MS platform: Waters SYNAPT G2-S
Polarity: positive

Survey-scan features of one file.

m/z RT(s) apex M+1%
889.668 949 3.8e4 59
847.675 949 2.7e4 56
994.780 949 2.6e4 -
863.647 949 2.5e4 62
521.528 949 2.0e4 42
766.690 952 4.5e5 44
771.646 952 3.0e5 45
787.619 952 2.1e5 44
804.706 952 1.3e5 49
493.424 952 1.0e5 31
533.456 952 6.5e4 33
467.409 952 5.7e4 31
927.661 952 3.9e4 -
835.678 952 1.8e4 55
844.737 955 4.1e5 52
797.662 955 3.6e5 41
915.683 955 2.9e5 54
899.708 955 2.8e5 57
788.893 955 2.6e5 54
813.636 955 2.4e5 46
849.693 955 1.8e5 53
865.667 955 1.5e5 52
970.783 955 1.5e5 64
830.721 955 3.7e4 53
977.796 955 2.3e4 61
993.730 955 2.2e4 -
677.644 955 2.1e4 -
545.456 955 1.9e4 40
870.753 959 1.3e6 48
894.754 959 7.8e5 56
792.707 959 7.1e5 46
521.456 959 4.2e5 30
875.708 959 3.0e5 54
891.682 959 2.6e5 55
853.726 959 1.6e5 57
754.691 959 1.5e5 47
759.645 959 6.3e4 47
775.618 959 4.4e4 47
571.471 959 2.6e4 -
482.428 959 2.2e4 -
920.769 963 4.2e6 53
941.699 963 9.3e5 61
925.723 963 8.7e5 58
946.784 963 7.5e5 60
780.706 963 7.0e5 46
818.722 963 5.2e5 45
903.742 963 3.1e5 -
967.714 963 1.7e5 61
951.739 963 1.5e5 62
823.678 963 1.5e5 50
839.652 963 1.2e5 49
905.751 963 5.5e4 -
597.487 963 4.3e4 44
811.677 966 4.6e5 48
509.456 966 4.3e5 28
827.651 966 3.2e5 47
785.662 966 3.1e5 46
801.636 966 2.3e5 44
311.257 966 5.1e4 21
535.543 966 3.7e4 40
285.242 966 2.8e4 -
905.688 966 1.8e4 52
806.722 969 1.1e6 47
535.472 969 5.6e5 34
832.737 969 4.1e5 50
901.724 969 2.8e5 56
917.697 969 2.7e5 54
773.661 969 1.5e5 46
837.693 969 1.5e5 50
561.488 969 1.3e5 -
853.668 969 1.1e5 54
789.636 969 1.0e5 48
863.708 969 3.2e4 -
691.659 969 2.2e4 -
913.725 969 2.0e4 -
896.769 972 1.1e6 56
799.677 972 4.4e5 45
768.706 972 4.1e5 43
547.471 972 3.4e5 34
495.440 972 3.0e5 29
815.652 972 2.7e5 49
872.769 975 9.5e6 77
846.753 975 3.2e6 57
877.724 975 2.5e6 51
893.698 975 1.9e6 53
794.722 975 1.5e6 47
855.742 975 1.3e6 52
601.518 975 8.5e5 32
573.487 975 7.3e5 35
523.471 975 7.2e5 -
599.504 975 6.8e5 36
851.708 975 6.4e5 52
867.683 975 5.1e5 51
829.726 975 9.4e4 55
858.753 975 8.6e4 45
1005.828 975 6.1e4 64
337.274 975 3.5e4 -
525.478 975 3.5e4 -
922.784 978 8.4e6 60
898.785 978 2.3e6 55
